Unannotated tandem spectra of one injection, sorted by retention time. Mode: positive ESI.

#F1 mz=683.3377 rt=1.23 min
70.0130 / 6%
127.0481 / 7%
155.0483 / 16%
189.0587 / 5%
254.1295 / 8%
260.1035 / 14%
268.1089 / 12%
286.1212 / 17%
317.1277 / 4%
325.1356 / 5%
327.1525 / 3%
424.2132 / 7%
430.1849 / 26%
431.1877 / 7%
527.2427 / 100%
528.2455 / 30%
529.2469 / 5%
584.2666 / 15%
585.2691 / 6%
680.3408 / 3%
681.3248 / 5%
683.3400 / 38%

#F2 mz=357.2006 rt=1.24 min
70.0134 / 27%
83.9962 / 3%
84.0323 / 7%
86.0490 / 20%
110.0281 / 5%
120.0416 / 4%
127.0478 / 50%
128.0505 / 4%
129.0636 / 11%
136.0398 / 3%
141.0664 / 4%
143.0811 / 4%
155.0477 / 47%
156.0472 / 4%
171.0807 / 4%
173.0610 / 6%
187.0788 / 100%
188.0815 / 9%
226.0944 / 5%
227.0793 / 5%
244.1073 / 30%
245.1108 / 4%

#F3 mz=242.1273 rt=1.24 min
70.0133 / 18%
83.9962 / 100%
84.0327 / 43%
86.0488 / 97%
91.0087 / 11%
98.9297 / 29%
110.0292 / 40%
116.9445 / 18%
120.0409 / 30%
129.0275 / 28%
129.0644 / 24%
134.9588 / 9%
136.0402 / 14%
141.0304 / 33%
141.0661 / 15%
152.0742 / 8%
156.0438 / 12%
169.1027 / 14%
175.0892 / 8%
197.0643 / 58%
197.1012 / 70%
225.0975 / 8%

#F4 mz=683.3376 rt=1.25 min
70.0135 / 7%
127.0476 / 8%
155.0479 / 15%
189.0584 / 6%
242.0930 / 4%
254.1289 / 6%
260.1039 / 13%
268.1081 / 11%
286.1223 / 19%
287.1252 / 4%
317.1287 / 5%
325.1363 / 4%
343.1468 / 6%
424.2095 / 6%
430.1842 / 26%
431.1904 / 7%
527.2430 / 100%
528.2445 / 28%
529.2421 / 4%
584.2668 / 18%
585.2698 / 6%
683.3386 / 48%

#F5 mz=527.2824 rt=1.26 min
70.0127 / 23%
86.0484 / 17%
110.0295 / 16%
127.0475 / 32%
129.0640 / 39%
147.0410 / 17%
155.0482 / 70%
156.0459 / 14%
169.1019 / 50%
171.0829 / 14%
175.0878 / 17%
197.1008 / 40%
226.1312 / 15%
254.1291 / 18%
256.1072 / 15%
272.1403 / 31%
286.1282 / 16%
286.1585 / 34%
329.1697 / 20%
337.1745 / 15%
525.2957 / 18%
527.2874 / 100%

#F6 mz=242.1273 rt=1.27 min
70.0132 / 14%
83.9968 / 86%
84.0328 / 39%
86.0487 / 100%
91.0083 / 9%
98.9306 / 20%
110.0293 / 36%
113.0654 / 9%
116.9448 / 11%
120.0407 / 23%
129.0282 / 11%
129.0633 / 18%
134.9579 / 8%
141.0301 / 37%
141.0670 / 12%
152.0735 / 7%
156.0432 / 11%
169.1023 / 15%
197.0642 / 44%
197.1010 / 77%
198.1039 / 7%
225.0998 / 8%

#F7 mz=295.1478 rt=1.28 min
70.0138 / 9%
83.9963 / 7%
84.0326 / 11%
86.0487 / 13%
91.0077 / 17%
95.0156 / 3%
103.0115 / 4%
110.0291 / 13%
112.0452 / 4%
115.0460 / 3%
119.0083 / 19%
120.0408 / 34%
121.0451 / 3%
127.0485 / 4%
129.0646 / 11%
130.0527 / 4%
136.0387 / 100%
137.0426 / 8%
141.0656 / 3%
158.0601 / 3%
175.0875 / 9%
268.1222 / 3%

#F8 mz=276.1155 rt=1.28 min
70.0137 / 3%
83.9971 / 2%
84.0322 / 4%
98.9309 / 4%
110.0289 / 5%
118.0247 / 11%
120.0406 / 7%
129.0639 / 3%
130.0269 / 6%
132.0432 / 10%
136.0378 / 4%
142.0291 / 3%
143.0360 / 3%
144.0453 / 18%
146.0247 / 64%
147.0284 / 7%
158.0521 / 3%
159.0593 / 16%
170.0283 / 9%
188.0421 / 100%
189.0447 / 10%
205.0703 / 5%

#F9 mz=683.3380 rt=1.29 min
70.0133 / 5%
127.0473 / 9%
155.0477 / 13%
189.0578 / 6%
242.0919 / 5%
254.1300 / 6%
260.1039 / 12%
268.1102 / 9%
286.1223 / 22%
287.1263 / 4%
313.1734 / 4%
325.1362 / 4%
343.1475 / 8%
424.2119 / 6%
430.1867 / 30%
431.1898 / 7%
527.2432 / 100%
528.2448 / 29%
529.2480 / 5%
584.2668 / 16%
585.2692 / 6%
683.3387 / 46%

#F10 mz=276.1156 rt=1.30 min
70.0134 / 3%
84.0326 / 5%
98.9313 / 3%
110.0286 / 4%
118.0245 / 10%
120.0403 / 10%
129.0636 / 3%
130.0264 / 7%
132.0428 / 9%
136.0379 / 3%
143.0383 / 3%
144.0448 / 17%
146.0249 / 63%
147.0284 / 5%
158.0552 / 3%
159.0586 / 16%
160.0428 / 2%
170.0290 / 8%
175.0878 / 2%
188.0421 / 100%
189.0445 / 11%
205.0717 / 3%

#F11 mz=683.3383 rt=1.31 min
70.0135 / 5%
127.0483 / 9%
155.0479 / 19%
189.0588 / 6%
242.0925 / 5%
254.1286 / 7%
260.1043 / 12%
268.1098 / 11%
286.1222 / 26%
287.1247 / 4%
317.1323 / 4%
325.1350 / 5%
343.1486 / 8%
424.2119 / 7%
430.1854 / 28%
431.1889 / 6%
527.2427 / 100%
528.2453 / 29%
529.2487 / 4%
584.2665 / 14%
585.2719 / 5%
683.3396 / 43%

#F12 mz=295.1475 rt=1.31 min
70.0136 / 17%
83.9967 / 13%
84.0330 / 21%
86.0488 / 23%
110.0285 / 28%
112.0452 / 15%
115.0462 / 12%
119.0088 / 9%
120.0406 / 81%
129.0641 / 33%
130.0590 / 8%
136.0389 / 100%
137.0426 / 8%
147.0785 / 7%
156.0442 / 13%
158.0578 / 8%
175.0885 / 35%
181.0679 / 16%
209.0673 / 12%
240.1215 / 10%
268.1211 / 14%
295.1468 / 13%

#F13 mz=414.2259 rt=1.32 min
70.0132 / 41%
83.9959 / 9%
86.0493 / 19%
110.0290 / 14%
120.0404 / 15%
127.0478 / 66%
129.0635 / 26%
136.0386 / 9%
141.0669 / 29%
143.0826 / 12%
147.0406 / 18%
155.0480 / 100%
156.0507 / 11%
169.0657 / 34%
171.0827 / 14%
173.0625 / 15%
183.1201 / 10%
198.0960 / 10%
226.0941 / 40%
244.1073 / 85%
245.1098 / 16%
301.1336 / 39%

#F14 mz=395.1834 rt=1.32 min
70.0135 / 9%
83.9961 / 5%
84.0327 / 7%
86.0116 / 4%
86.0486 / 10%
110.0290 / 9%
113.0295 / 5%
116.0304 / 5%
120.0407 / 100%
121.0441 / 13%
129.0647 / 16%
130.0122 / 4%
131.0442 / 6%
136.0389 / 24%
141.0290 / 7%
156.0434 / 5%
158.0590 / 8%
175.0890 / 7%
197.1010 / 7%
221.1037 / 6%
237.0995 / 7%
260.1179 / 5%

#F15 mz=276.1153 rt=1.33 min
83.9965 / 12%
84.0334 / 7%
98.9306 / 6%
103.0111 / 4%
110.0293 / 7%
118.0252 / 10%
120.0408 / 67%
121.0435 / 4%
129.0646 / 5%
130.0275 / 10%
132.0425 / 9%
136.0383 / 4%
144.0452 / 17%
146.0247 / 64%
147.0280 / 5%
159.0589 / 15%
170.0286 / 10%
186.0634 / 6%
188.0421 / 100%
189.0453 / 9%
205.0717 / 5%
231.0901 / 10%

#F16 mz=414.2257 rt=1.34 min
70.0133 / 36%
86.0125 / 9%
86.0485 / 28%
110.0294 / 12%
127.0480 / 67%
129.0635 / 20%
141.0658 / 32%
143.0820 / 14%
147.0423 / 19%
155.0479 / 100%
156.0509 / 11%
169.0660 / 39%
171.0818 / 9%
173.0620 / 11%
183.1192 / 12%
189.0579 / 10%
198.0963 / 12%
203.0772 / 9%
226.0954 / 34%
244.1074 / 84%
245.1097 / 11%
301.1341 / 35%

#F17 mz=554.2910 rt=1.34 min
70.0132 / 8%
127.0480 / 47%
128.0514 / 6%
129.0640 / 6%
141.0660 / 9%
155.0478 / 100%
156.0495 / 10%
169.0665 / 13%
169.1019 / 9%
226.0952 / 26%
226.1319 / 9%
236.1162 / 11%
244.1073 / 66%
245.1110 / 9%
254.1290 / 13%
283.1581 / 6%
301.1345 / 58%
302.1388 / 8%
311.1569 / 15%
479.2559 / 7%
497.2688 / 6%
554.2920 / 36%

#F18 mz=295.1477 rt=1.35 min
70.0131 / 22%
83.9962 / 21%
84.0327 / 24%
86.0134 / 10%
86.0494 / 23%
110.0287 / 30%
112.0443 / 17%
115.0452 / 12%
120.0409 / 93%
121.0433 / 10%
129.0637 / 56%
130.0544 / 10%
136.0382 / 100%
155.0487 / 12%
156.0419 / 18%
158.0593 / 19%
175.0883 / 57%
181.0685 / 14%
209.0669 / 12%
240.1223 / 14%
268.1207 / 24%
295.1470 / 12%

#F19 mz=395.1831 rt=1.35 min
70.0132 / 14%
83.9962 / 8%
84.0328 / 14%
86.0119 / 8%
86.0489 / 18%
110.0289 / 15%
113.0287 / 8%
120.0404 / 100%
127.0470 / 13%
129.0639 / 25%
131.0426 / 8%
136.0387 / 60%
141.0307 / 7%
143.0455 / 7%
155.0487 / 8%
158.0601 / 9%
175.0885 / 13%
187.0793 / 9%
189.0580 / 8%
197.1020 / 13%
221.1047 / 7%
237.1009 / 6%

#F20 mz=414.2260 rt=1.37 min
70.0133 / 28%
86.0128 / 6%
86.0485 / 20%
127.0480 / 63%
129.0632 / 13%
141.0659 / 31%
143.0822 / 11%
147.0413 / 13%
155.0477 / 100%
156.0506 / 8%
169.0663 / 34%
171.0817 / 10%
183.1181 / 8%
189.0589 / 9%
198.0965 / 11%
215.1146 / 8%
226.0950 / 36%
244.1072 / 86%
245.1099 / 11%
268.1458 / 8%
301.1341 / 42%
302.1354 / 7%

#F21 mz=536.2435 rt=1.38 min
70.0138 / 8%
120.0405 / 25%
127.0485 / 8%
129.0640 / 8%
136.0391 / 13%
141.0665 / 15%
152.0473 / 13%
155.0480 / 13%
181.0689 / 10%
183.0925 / 9%
203.0909 / 14%
223.0923 / 9%
231.0907 / 10%
255.1259 / 8%
256.1188 / 8%
342.1797 / 12%
386.1708 / 8%
405.2163 / 12%
449.2074 / 11%
492.2523 / 47%
493.2552 / 13%
536.2445 / 100%

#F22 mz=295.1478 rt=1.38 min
70.0131 / 36%
83.9959 / 33%
84.0322 / 30%
86.0124 / 17%
86.0484 / 48%
110.0292 / 51%
112.0455 / 23%
116.0296 / 21%
120.0407 / 100%
127.0471 / 17%
129.0639 / 67%
136.0379 / 92%
147.0772 / 20%
156.0431 / 23%
158.0586 / 15%
175.0882 / 67%
181.0678 / 29%
209.0673 / 23%
211.0928 / 16%
240.1238 / 17%
268.0950 / 21%
268.1206 / 20%

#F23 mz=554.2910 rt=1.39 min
70.0133 / 9%
127.0480 / 54%
136.0386 / 6%
141.0659 / 7%
155.0478 / 100%
156.0502 / 10%
169.0658 / 14%
169.1022 / 7%
212.0774 / 6%
226.0945 / 26%
226.1317 / 8%
236.1164 / 12%
244.1074 / 61%
245.1096 / 7%
254.1289 / 12%
259.0864 / 5%
301.1345 / 53%
302.1372 / 9%
311.1555 / 13%
479.2571 / 7%
497.2667 / 6%
554.2910 / 33%

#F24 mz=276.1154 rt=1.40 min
70.0131 / 3%
83.9964 / 13%
84.0325 / 5%
91.0078 / 4%
98.9305 / 2%
103.0106 / 3%
110.0285 / 4%
120.0407 / 100%
121.0441 / 7%
129.0639 / 3%
130.0269 / 2%
136.0387 / 3%
144.0446 / 2%
146.0252 / 5%
159.0580 / 2%
186.0620 / 9%
188.0419 / 9%
231.0901 / 14%
259.0877 / 3%

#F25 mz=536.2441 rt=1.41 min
112.0452 / 9%
120.0407 / 28%
127.0471 / 10%
129.0634 / 12%
136.0380 / 19%
141.0657 / 13%
152.0474 / 11%
153.0680 / 7%
155.0477 / 11%
180.0473 / 8%
183.0937 / 9%
203.0907 / 14%
223.0930 / 10%
231.0886 / 13%
342.1779 / 14%
386.1702 / 7%
405.2151 / 16%
433.2018 / 10%
449.2094 / 10%
492.2517 / 42%
493.2532 / 14%
536.2436 / 100%

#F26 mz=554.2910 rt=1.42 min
70.0135 / 9%
127.0479 / 50%
136.0385 / 5%
141.0657 / 7%
147.0407 / 5%
155.0477 / 100%
156.0503 / 8%
169.0663 / 11%
169.1022 / 8%
212.0773 / 6%
226.0946 / 24%
226.1305 / 7%
236.1161 / 10%
244.1072 / 56%
245.1105 / 7%
254.1280 / 10%
283.1586 / 5%
301.1343 / 50%
302.1369 / 8%
311.1554 / 13%
479.2561 / 7%
554.2906 / 37%

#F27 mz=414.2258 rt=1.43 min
70.0131 / 35%
86.0491 / 20%
120.0404 / 7%
127.0480 / 75%
129.0632 / 13%
141.0660 / 37%
143.0819 / 11%
147.0411 / 13%
155.0474 / 100%
156.0493 / 12%
169.0660 / 37%
171.0818 / 9%
183.1199 / 11%
198.0963 / 12%
215.1141 / 15%
226.0943 / 45%
227.0985 / 7%
244.1072 / 88%
245.1114 / 13%
301.1339 / 36%
302.1366 / 7%
371.2286 / 9%

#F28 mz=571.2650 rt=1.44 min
70.0132 / 4%
112.0445 / 2%
115.0460 / 2%
127.0476 / 5%
129.0644 / 4%
140.0438 / 2%
155.0484 / 8%
158.0598 / 3%
167.0506 / 4%
175.0876 / 4%
212.1138 / 2%
215.0878 / 3%
243.0564 / 3%
244.1077 / 3%
255.1246 / 20%
256.1270 / 2%
294.1413 / 2%
312.1510 / 18%
313.1534 / 2%
417.1709 / 2%
569.2988 / 3%
571.2643 / 100%

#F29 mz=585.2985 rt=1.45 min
70.0134 / 3%
86.0127 / 3%
86.0482 / 3%
127.0479 / 6%
129.0638 / 6%
141.0659 / 5%
147.0422 / 3%
155.0482 / 9%
156.0447 / 3%
180.0481 / 4%
181.0683 / 3%
183.0935 / 4%
189.0584 / 31%
190.0618 / 3%
223.0936 / 7%
244.1070 / 7%
284.1181 / 3%
308.1919 / 7%
352.1856 / 4%
541.3067 / 23%
542.3101 / 8%
585.2979 / 100%

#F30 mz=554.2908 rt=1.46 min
70.0131 / 9%
127.0478 / 53%
141.0660 / 7%
147.0407 / 5%
155.0476 / 100%
156.0504 / 10%
169.0658 / 12%
169.1022 / 7%
212.0769 / 5%
226.0945 / 28%
226.1305 / 8%
236.1158 / 11%
244.1070 / 57%
245.1097 / 6%
254.1289 / 10%
283.1575 / 5%
301.1339 / 51%
302.1368 / 8%
311.1553 / 13%
479.2556 / 7%
497.2678 / 5%
554.2915 / 35%

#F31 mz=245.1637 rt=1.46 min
69.0177 / 9%
70.0136 / 7%
72.0295 / 4%
83.9948 / 3%
84.0320 / 17%
84.9989 / 3%
86.0489 / 100%
87.0523 / 7%
91.0067 / 3%
103.0108 / 4%
110.0289 / 17%
112.0427 / 4%
115.0440 / 2%
120.0409 / 11%
129.0636 / 9%
130.0266 / 2%
130.0480 / 3%
132.0646 / 5%
136.0385 / 3%
141.0635 / 4%
147.0753 / 3%
181.0699 / 5%

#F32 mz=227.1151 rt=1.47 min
67.9972 / 12%
70.0133 / 18%
71.9932 / 20%
84.0326 / 34%
86.0124 / 100%
86.0488 / 31%
91.0077 / 11%
110.0288 / 42%
114.0500 / 61%
116.0296 / 14%
119.0086 / 11%
120.0412 / 55%
129.0633 / 12%
136.0381 / 19%
136.0747 / 35%
141.0653 / 11%
153.1055 / 11%
154.0894 / 15%
170.0369 / 35%
182.0897 / 12%
199.1162 / 20%
227.1153 / 98%

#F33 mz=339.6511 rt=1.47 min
70.0125 / 7%
84.0321 / 6%
86.0125 / 21%
110.0290 / 10%
116.0299 / 5%
120.0406 / 100%
121.0438 / 8%
127.0476 / 16%
129.0638 / 9%
136.0385 / 7%
143.0452 / 11%
155.0472 / 15%
156.0428 / 5%
158.0590 / 9%
159.0438 / 8%
171.0451 / 15%
175.0883 / 25%
177.0723 / 34%
178.0770 / 5%
187.0424 / 6%
269.1036 / 5%
326.1323 / 4%

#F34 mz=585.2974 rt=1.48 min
70.0132 / 4%
86.0493 / 4%
127.0470 / 5%
129.0639 / 7%
141.0660 / 6%
147.0412 / 3%
155.0486 / 9%
156.0443 / 3%
171.0438 / 3%
180.0463 / 4%
181.0676 / 4%
189.0583 / 34%
190.0621 / 3%
223.0939 / 7%
226.0935 / 3%
244.1066 / 9%
308.1924 / 8%
352.1843 / 4%
541.3066 / 27%
542.3112 / 9%
582.3219 / 3%
585.2988 / 100%

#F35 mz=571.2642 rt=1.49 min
70.0130 / 4%
112.0445 / 2%
115.0458 / 1%
127.0476 / 5%
140.0451 / 2%
155.0473 / 6%
158.0594 / 4%
167.0495 / 5%
175.0885 / 3%
212.1144 / 2%
215.0874 / 2%
243.0577 / 3%
244.1080 / 2%
255.1238 / 18%
256.1275 / 3%
294.1383 / 2%
312.1503 / 16%
313.1530 / 3%
329.1767 / 2%
417.1712 / 2%
529.2416 / 2%
571.2642 / 100%

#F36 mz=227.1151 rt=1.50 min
67.9986 / 12%
70.0136 / 29%
83.9965 / 18%
84.0328 / 39%
86.0127 / 100%
86.0485 / 31%
91.0084 / 17%
110.0295 / 52%
114.0495 / 45%
120.0404 / 66%
123.0049 / 16%
125.0317 / 14%
129.0649 / 14%
136.0388 / 20%
136.0755 / 28%
154.0880 / 14%
156.0431 / 21%
157.9946 / 12%
170.0379 / 44%
182.0879 / 21%
199.1179 / 16%
227.1159 / 99%

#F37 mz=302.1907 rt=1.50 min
70.0131 / 17%
84.0322 / 18%
86.0486 / 100%
87.0515 / 4%
98.0153 / 4%
110.0289 / 20%
115.0460 / 5%
120.0401 / 13%
129.0637 / 16%
130.0517 / 4%
136.0379 / 9%
141.0665 / 8%
156.0436 / 5%
175.0880 / 5%
189.0959 / 11%
199.1537 / 16%
200.1552 / 4%
217.1100 / 7%
243.0238 / 4%
245.1072 / 10%
261.0335 / 9%
279.0457 / 17%

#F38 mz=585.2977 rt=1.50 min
86.0482 / 3%
110.0296 / 4%
127.0483 / 6%
129.0635 / 8%
141.0652 / 6%
147.0410 / 4%
152.0469 / 4%
155.0479 / 6%
156.0443 / 4%
171.0465 / 3%
180.0480 / 5%
183.0933 / 3%
189.0586 / 39%
190.0605 / 3%
197.1022 / 3%
223.0953 / 8%
244.1085 / 10%
308.1927 / 10%
352.1863 / 4%
541.3069 / 31%
542.3093 / 9%
585.2982 / 100%

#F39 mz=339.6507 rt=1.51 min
70.0133 / 12%
84.0327 / 13%
86.0123 / 20%
86.0493 / 8%
110.0289 / 16%
116.0299 / 8%
120.0406 / 100%
121.0442 / 10%
127.0477 / 28%
129.0642 / 16%
136.0392 / 13%
141.0301 / 6%
143.0453 / 14%
155.0477 / 19%
156.0427 / 6%
158.0579 / 10%
159.0453 / 9%
171.0441 / 14%
175.0878 / 30%
177.0720 / 47%
187.0399 / 8%
333.1900 / 9%

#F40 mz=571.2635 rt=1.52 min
70.0134 / 4%
112.0448 / 2%
115.0458 / 2%
127.0476 / 5%
140.0445 / 2%
155.0476 / 7%
158.0591 / 3%
167.0489 / 4%
175.0876 / 3%
212.1135 / 2%
215.0603 / 2%
215.0892 / 3%
243.0577 / 2%
255.1241 / 18%
256.1277 / 3%
272.1514 / 2%
294.1407 / 2%
312.1504 / 18%
313.1530 / 3%
417.1732 / 2%
529.2388 / 2%
571.2642 / 100%

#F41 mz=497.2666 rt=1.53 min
70.0136 / 11%
110.0291 / 6%
127.0479 / 57%
128.0506 / 5%
129.0642 / 11%
136.0388 / 5%
155.0476 / 100%
156.0493 / 12%
169.1015 / 8%
187.0785 / 55%
188.0818 / 5%
212.0771 / 7%
226.1307 / 10%
236.1175 / 10%
244.1071 / 37%
245.1104 / 4%
254.1291 / 10%
261.1050 / 4%
283.1584 / 7%
311.1560 / 13%
440.2483 / 4%
497.2670 / 11%

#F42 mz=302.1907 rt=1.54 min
70.0135 / 12%
83.9962 / 5%
84.0325 / 22%
86.0487 / 100%
87.0523 / 6%
110.0294 / 21%
112.0449 / 4%
120.0402 / 20%
129.0635 / 20%
136.0372 / 15%
141.0650 / 8%
156.0446 / 5%
175.0885 / 5%
185.0761 / 6%
189.0956 / 9%
199.1540 / 17%
209.0704 / 5%
217.1091 / 5%
243.0215 / 6%
245.1064 / 12%
261.0339 / 17%
279.0468 / 29%

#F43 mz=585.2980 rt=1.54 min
70.0132 / 4%
86.0486 / 4%
110.0287 / 4%
127.0479 / 9%
129.0640 / 8%
147.0415 / 4%
155.0481 / 8%
156.0428 / 6%
171.0461 / 5%
180.0465 / 5%
183.0941 / 4%
189.0584 / 32%
223.0937 / 6%
226.0949 / 4%
244.1074 / 6%
266.1651 / 4%
284.1188 / 4%
308.1929 / 8%
352.1867 / 4%
541.3065 / 33%
542.3082 / 8%
585.2978 / 100%

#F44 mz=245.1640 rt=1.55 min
69.0182 / 8%
70.0123 / 7%
72.0288 / 8%
84.0325 / 25%
85.0370 / 5%
86.0488 / 100%
87.0526 / 10%
91.0083 / 4%
92.9991 / 4%
102.0131 / 3%
103.0099 / 6%
110.0285 / 19%
112.0450 / 4%
115.0459 / 4%
120.0404 / 21%
125.0320 / 6%
129.0645 / 16%
130.0503 / 5%
132.0648 / 3%
136.0395 / 5%
175.0882 / 6%
181.0674 / 7%

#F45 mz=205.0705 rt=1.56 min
84.0321 / 4%
91.0078 / 19%
103.0105 / 36%
104.0135 / 5%
105.0262 / 6%
110.0289 / 5%
114.0011 / 15%
115.0109 / 3%
117.0172 / 6%
118.0231 / 4%
120.0407 / 100%
121.0441 / 6%
130.0280 / 5%
131.0118 / 10%
131.0313 / 3%
132.0425 / 23%
148.0443 / 4%
162.9874 / 3%
180.9997 / 4%

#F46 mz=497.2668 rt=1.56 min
70.0132 / 10%
86.0484 / 4%
110.0302 / 4%
127.0477 / 54%
128.0499 / 4%
129.0643 / 8%
136.0387 / 4%
155.0478 / 100%
156.0495 / 13%
169.1028 / 8%
187.0789 / 56%
188.0822 / 6%
197.1004 / 4%
212.0773 / 5%
226.1317 / 11%
236.1162 / 12%
244.1075 / 37%
245.1095 / 5%
254.1295 / 10%
283.1576 / 4%
311.1562 / 14%
497.2668 / 17%

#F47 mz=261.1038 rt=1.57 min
70.0131 / 19%
84.0327 / 10%
86.0495 / 10%
91.0075 / 9%
98.9306 / 56%
107.0064 / 100%
110.0285 / 12%
113.0301 / 14%
116.9451 / 32%
119.0082 / 11%
120.0401 / 17%
129.0641 / 9%
134.9590 / 13%
136.0387 / 74%
147.0081 / 9%
153.0316 / 6%
154.0396 / 37%
155.0473 / 33%
169.1027 / 6%
188.0783 / 8%
197.1004 / 15%
261.1031 / 10%

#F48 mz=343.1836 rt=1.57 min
70.0139 / 35%
83.9960 / 6%
84.0322 / 16%
86.0115 / 9%
86.0487 / 24%
110.0290 / 34%
112.0456 / 8%
120.0410 / 31%
127.0478 / 100%
128.0508 / 9%
129.0636 / 25%
136.0387 / 17%
141.0677 / 6%
143.0809 / 6%
155.0476 / 71%
156.0450 / 12%
171.0460 / 7%
173.0621 / 9%
175.0878 / 10%
183.1198 / 20%
211.0963 / 6%
211.1173 / 8%

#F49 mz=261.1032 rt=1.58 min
70.0133 / 16%
84.0323 / 11%
91.0074 / 9%
98.9309 / 38%
107.0063 / 100%
108.0095 / 7%
110.0287 / 10%
113.0294 / 13%
116.9452 / 14%
119.0095 / 10%
120.0403 / 16%
129.0648 / 8%
134.9596 / 12%
136.0386 / 56%
141.0667 / 7%
147.0085 / 8%
154.0399 / 34%
155.0480 / 27%
169.1015 / 8%
188.0780 / 8%
197.1005 / 15%
261.1036 / 11%

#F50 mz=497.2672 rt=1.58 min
70.0133 / 10%
110.0289 / 4%
127.0479 / 60%
128.0499 / 5%
129.0630 / 6%
136.0385 / 6%
155.0479 / 100%
156.0501 / 13%
169.1013 / 7%
187.0789 / 49%
188.0815 / 4%
212.0775 / 5%
226.1306 / 10%
236.1163 / 11%
244.1074 / 42%
245.1116 / 5%
254.1290 / 12%
261.1039 / 4%
283.1587 / 4%
311.1553 / 13%
440.2443 / 4%
497.2692 / 13%

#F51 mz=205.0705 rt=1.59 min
84.0333 / 8%
91.0076 / 18%
93.0231 / 4%
103.0116 / 34%
105.0262 / 7%
114.0012 / 13%
117.0156 / 7%
120.0406 / 100%
121.0460 / 7%
130.0264 / 9%
131.0112 / 10%
131.0313 / 6%
132.0146 / 3%
132.0431 / 15%
140.9758 / 4%
142.0288 / 3%
143.0378 / 3%
144.9722 / 3%
146.0251 / 4%
148.0398 / 4%
162.9843 / 9%
181.0009 / 8%

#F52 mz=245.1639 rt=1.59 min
69.0191 / 6%
70.0137 / 27%
72.0304 / 6%
83.0103 / 6%
84.0330 / 62%
86.0488 / 100%
103.0117 / 9%
110.0299 / 44%
112.0460 / 8%
119.0103 / 9%
120.0406 / 35%
125.0313 / 18%
129.0648 / 29%
130.0255 / 14%
130.0570 / 8%
140.0460 / 7%
141.0669 / 8%
147.0765 / 9%
153.0666 / 7%
175.0874 / 15%
181.0677 / 17%
200.9893 / 9%

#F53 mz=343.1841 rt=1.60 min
70.0133 / 39%
84.0333 / 17%
86.0132 / 7%
86.0486 / 21%
102.0106 / 4%
110.0291 / 21%
120.0407 / 19%
127.0479 / 100%
128.0327 / 5%
128.0503 / 5%
129.0638 / 21%
136.0393 / 12%
141.0668 / 5%
143.0466 / 5%
155.0475 / 67%
156.0474 / 9%
158.0580 / 7%
173.0616 / 9%
175.0903 / 7%
183.1196 / 11%
211.1202 / 6%
286.1611 / 5%

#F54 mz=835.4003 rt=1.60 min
127.0475 / 10%
155.0474 / 9%
250.0977 / 3%
268.1070 / 5%
286.1234 / 7%
325.1368 / 8%
414.1882 / 5%
422.1928 / 9%
423.1981 / 3%
511.2473 / 27%
512.2482 / 8%
535.2500 / 2%
568.2686 / 3%
592.2735 / 6%
593.2748 / 2%
610.2814 / 2%
681.3207 / 9%
682.3275 / 3%
760.3712 / 3%
778.3788 / 6%
833.3880 / 2%
835.4011 / 100%

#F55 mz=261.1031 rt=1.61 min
70.0133 / 16%
84.0327 / 9%
98.9308 / 34%
107.0066 / 100%
108.0102 / 10%
110.0284 / 7%
113.0295 / 18%
116.9454 / 14%
119.0091 / 8%
120.0404 / 19%
134.9586 / 10%
136.0384 / 58%
137.0411 / 7%
141.0664 / 8%
147.0092 / 7%
153.0319 / 7%
154.0396 / 40%
155.0470 / 26%
170.0360 / 13%
188.0779 / 11%
197.1006 / 21%
261.1036 / 15%

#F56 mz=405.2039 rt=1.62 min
70.0135 / 5%
72.0302 / 4%
83.9961 / 6%
84.0328 / 28%
86.0490 / 7%
103.0111 / 3%
110.0289 / 7%
120.0407 / 100%
121.0441 / 10%
129.0636 / 40%
130.0479 / 44%
131.0510 / 5%
136.0383 / 3%
147.0775 / 40%
173.0973 / 3%
186.0624 / 14%
231.0895 / 55%
232.0922 / 10%
259.0887 / 3%
294.1641 / 11%
304.1486 / 4%
405.2044 / 50%

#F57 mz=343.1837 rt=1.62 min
70.0134 / 35%
71.0164 / 5%
83.9957 / 7%
84.0331 / 11%
86.0486 / 27%
110.0287 / 18%
112.0444 / 5%
119.0098 / 5%
120.0415 / 20%
127.0476 / 100%
128.0517 / 10%
129.0639 / 27%
136.0391 / 18%
143.0444 / 6%
143.0817 / 7%
155.0480 / 78%
156.0459 / 6%
173.0605 / 9%
175.0892 / 5%
183.1183 / 19%
197.0715 / 5%
286.1563 / 6%

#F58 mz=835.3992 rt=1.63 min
127.0476 / 6%
155.0475 / 11%
250.0969 / 5%
268.1096 / 6%
286.1216 / 8%
325.1340 / 7%
326.1394 / 2%
414.1867 / 5%
422.1951 / 9%
423.1957 / 2%
438.1931 / 3%
511.2465 / 32%
512.2491 / 8%
535.2521 / 2%
553.2570 / 3%
568.2795 / 3%
592.2720 / 6%
681.3236 / 12%
682.3201 / 4%
760.3601 / 2%
778.3790 / 5%
835.4017 / 100%

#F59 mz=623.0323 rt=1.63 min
189.0583 / 4%
289.9242 / 4%
331.9395 / 8%
351.9476 / 5%
353.9423 / 4%
393.9601 / 14%
413.9680 / 8%
415.9631 / 10%
455.9797 / 13%
457.9767 / 4%
475.9875 / 17%
477.9836 / 24%
540.0029 / 80%
541.0048 / 8%
558.0143 / 23%
623.0316 / 100%

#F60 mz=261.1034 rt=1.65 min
70.0134 / 13%
84.0328 / 16%
86.0120 / 12%
91.0073 / 13%
98.9303 / 36%
107.0061 / 100%
110.0279 / 12%
113.0291 / 18%
116.9447 / 23%
119.0088 / 11%
120.0408 / 60%
129.0636 / 13%
134.9587 / 12%
136.0381 / 83%
141.0669 / 9%
147.0092 / 9%
154.0401 / 43%
155.0479 / 34%
170.0370 / 44%
197.1018 / 21%
233.1055 / 9%
261.1035 / 17%

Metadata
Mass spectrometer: impact HD
Study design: Four DSMZ bacterial strains were cultured in four DSMZ media at two temperatures and extracted with methanol or water by C18 SPE. The exometabolome was profiled by LC-MS/MS to validate the predicted ngercheumicin nonribosomal peptide cluster of Photobacterium galatheae.
Setting: growth temperature 30 C
Run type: medium control
Medium: DSMZ medium 1
Extract: methanol
Data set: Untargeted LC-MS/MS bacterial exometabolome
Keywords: Natural products
Accession: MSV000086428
